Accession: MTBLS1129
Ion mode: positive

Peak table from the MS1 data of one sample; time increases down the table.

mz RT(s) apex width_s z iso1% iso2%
358.695 124 8.9e3 2 2 34 -
446.904 124 6.6e3 2 3 67 -
257.975 124 6.5e3 16 - - -
330.932 124 3.4e3 2 - - -
145.000 124 3.0e3 3 - - -
220.020 124 3.7e3 2 - - -
218.151 125 6.5e3 4 1 17 -
272.936 125 6.5e3 5 - - -
428.140 125 5.4e3 2 - - -
405.160 125 5.3e3 2 - - -
302.195 126 9.8e3 2 - - -
172.309 126 1.9e4 2 - - -
383.025 126 5.1e3 3 - - -
320.856 126 3.5e3 2 3 55 -
233.077 127 7.0e3 2 - - -
239.085 127 4.0e3 2 - - -
195.122 127 1.1e4 2 - - -
418.203 127 3.4e3 2 - - -
242.100 127 3.4e3 2 - - -
117.039 127 3.3e3 2 - - -
154.990 128 5.9e3 167 - - -
327.160 128 7.6e3 2 2 38 -
406.201 129 1.7e4 2 2 33 -
255.942 129 1.1e4 4 - - -
139.018 129 9.2e3 144 - - -
283.788 129 6.4e3 1 - - -
472.630 129 4.9e3 3 2 34 -
360.501 129 3.9e3 2 3 64 -
424.191 129 3.3e3 3 - - -
521.270 129 1.0e4 2 2 49 -
425.179 129 5.2e3 2 - - -
344.682 129 3.9e3 2 - - -
347.851 129 1.5e4 2 3 45 -
202.013 129 5.3e3 113 - - -
501.142 130 2.1e4 2 2 44 -
279.092 130 7.8e3 3 - - -
400.121 130 6.5e3 3 1 21 -
236.999 130 4.2e3 5 - - -
263.158 130 3.1e3 4 - - -
506.463 130 6.8e3 2 - - -
272.936 130 6.6e3 2 - - -
506.263 130 5.5e3 2 - - -
390.202 130 5.3e3 3 3 52 -
267.169 130 5.1e3 2 - - -
506.660 130 5.0e3 3 - - -
297.089 130 4.8e3 2 - - -
333.211 130 3.5e3 2 - - -
506.862 130 3.2e3 2 - - -
390.209 131 6.0e3 3 - - -
506.668 131 4.6e3 2 - - -
632.819 131 4.0e3 2 - - -
126.990 131 5.2e3 32 - - -
355.671 132 1.0e4 2 2 40 -
345.202 132 3.2e3 2 - - -
301.076 132 3.1e3 2 - - -
384.556 132 4.6e3 2 3 64 -
195.965 132 3.2e3 3 - - -
273.951 132 8.2e3 3 - - -
126.102 132 3.7e3 23 - - -
389.237 132 3.5e3 2 - - -
284.168 132 3.4e3 2 - - -
273.955 132 8.8e3 13 - - -
218.151 132 7.8e3 14 1 19 -
419.701 133 8.1e3 2 2 46 -
236.995 133 4.5e3 2 - - -
334.160 133 3.5e3 2 - - -
402.183 133 3.2e3 2 - - -
446.261 133 7.2e3 2 1 23 -
373.197 133 7.0e3 1 1 15 -
593.326 133 5.9e3 2 1 34 -
418.243 134 9.2e3 3 1 18 -
384.183 134 8.3e3 3 2 42 -
70.013 134 5.8e3 126 - - -
228.100 134 5.5e3 2 - - -
517.260 134 8.7e3 3 1 25 -
410.163 134 6.0e3 2 2 51 -
273.778 134 5.7e3 2 - - -
485.356 134 5.2e3 2 - - -
394.713 134 4.4e3 2 - - -
255.010 134 3.2e3 8 - - -
781.370 134 3.1e3 2 1 32 -
169.045 135 4.5e3 66 - - -
420.259 135 1.3e4 2 - - -
426.707 135 1.0e4 2 2 36 -
515.785 135 4.0e3 2 2 45 -
526.771 135 3.2e3 2 2 58 -
301.076 136 3.5e3 6 - - -
229.152 136 4.9e3 3 - - -
270.191 136 3.6e3 3 - - -
274.968 136 3.1e3 11 - - -
476.757 136 1.5e4 2 2 55 -
318.177 136 1.2e4 2 3 52 -
462.228 136 1.2e4 3 2 53 -
392.697 136 9.4e3 2 - - -
364.720 136 8.0e3 2 - - -
746.437 136 4.3e3 2 - - -
588.371 136 4.2e3 2 - - -
262.471 136 3.9e3 2 - - -
495.732 136 3.2e3 2 2 60 -
255.945 137 1.2e4 11 - - -
272.936 137 7.1e3 6 - - -
326.095 137 5.1e3 2 - - -
462.724 137 5.0e3 3 - - -
313.080 137 4.8e3 2 - - -
218.977 137 4.6e3 3 - - -
604.289 137 3.3e3 3 2 70 -
330.828 137 3.1e3 2 3 56 -
291.102 137 1.2e4 2 - - -
316.052 137 4.1e3 9 - - -
145.007 137 3.0e3 2 - - -
272.933 137 7.0e3 3 - - -
340.684 138 9.3e3 4 2 38 -
446.262 138 5.7e3 4 1 26 15
257.979 138 5.5e3 2 - - -
258.169 138 5.2e3 1 - - -
372.709 138 4.1e3 2 - - -
372.960 138 3.3e3 2 - - -
239.149 138 1.3e4 2 - - -
136.062 138 1.1e4 3 - - -
320.077 138 6.9e3 3 - - -
118.123 138 5.7e3 4 - - -
345.150 138 5.3e3 2 - - -
129.979 138 4.3e3 32 - - -
353.214 138 3.2e3 3 - - -
185.023 138 7.2e3 52 - - -
230.138 138 5.1e3 3 - - -
147.035 138 4.2e3 12 - - -
408.735 138 3.1e3 1 - - -
353.219 138 3.0e3 3 - - -
443.757 139 3.2e3 3 - - -
255.010 139 3.0e3 2 - - -
423.257 139 3.9e3 2 - - -
346.224 140 1.6e4 2 1 19 -
229.155 140 1.4e4 3 - - -
168.024 140 4.2e3 26 - - -
348.175 140 3.3e3 3 - - -
243.685 140 1.1e4 3 - - -
460.921 140 4.7e3 2 3 77 -
435.235 140 4.5e3 3 2 36 -
302.196 140 4.5e3 4 - - -
434.567 140 4.4e3 2 3 76 -
341.013 140 3.3e3 2 - - -
132.081 140 2.1e4 2 1 12 -
117.058 140 2.0e4 2 - - -
188.318 140 1.9e4 2 - - -
115.054 140 1.9e4 2 - - -
289.049 140 1.7e4 2 - - -
227.081 140 1.4e4 3 - - -
622.327 140 1.3e4 2 2 38 -
130.065 140 1.2e4 2 - - -
142.065 140 1.2e4 2 - - -
145.083 140 8.8e3 2 - - -
306.039 140 8.3e3 3 - - -
498.064 140 7.6e3 2 - - -
243.044 140 7.6e3 3 - - -
497.863 140 7.3e3 2 - - -
373.002 140 5.9e3 3 - - -
498.264 140 5.8e3 3 - - -
160.076 140 5.7e3 2 - - -
91.054 140 3.5e3 2 - - -
302.082 140 3.3e3 2 - - -
227.078 141 1.2e4 2 - - -
622.076 141 1.0e4 2 2 92 -
505.654 141 3.5e3 3 - - -
443.241 141 3.5e3 2 - - -
329.196 141 3.2e3 3 - - -
148.075 141 1.8e4 2 1 10 -
590.313 141 2.2e4 2 1 6 -
590.065 141 1.5e4 3 2 79 -
472.459 141 8.9e3 2 - - -
416.249 141 7.9e3 2 2 50 -
472.654 141 6.2e3 2 - - -
599.802 141 5.0e3 3 2 42 -
480.242 141 4.6e3 3 - - -
480.041 141 4.2e3 2 - - -
654.342 141 3.8e3 3 - - -
301.073 141 3.7e3 14 - - -
786.410 141 3.3e3 2 3 110 -
566.893 142 1.8e4 2 - - -
708.106 142 1.6e4 2 2 110 -
566.690 142 1.2e4 3 - - -
472.452 142 8.4e3 3 - - -
574.478 142 8.1e3 3 - - -
567.291 142 7.9e3 3 - - -
529.278 142 7.3e3 3 2 36 -
590.814 142 7.0e3 3 - - -
574.676 142 7.0e3 2 - - -
547.631 142 6.3e3 2 3 76 -
594.809 142 5.8e3 3 2 64 -
717.845 142 5.2e3 2 - - -
480.248 142 4.1e3 3 - - -
567.492 142 4.0e3 2 - - -
574.881 142 3.8e3 3 - - -
338.495 142 3.4e3 2 - - -
278.027 142 3.0e3 3 - - -
708.356 142 2.2e4 2 2 50 -
567.089 142 1.5e4 2 - - -
734.299 142 9.8e3 2 1 35 -
529.027 142 6.3e3 3 2 66 -
574.282 142 4.8e3 2 1 23 -
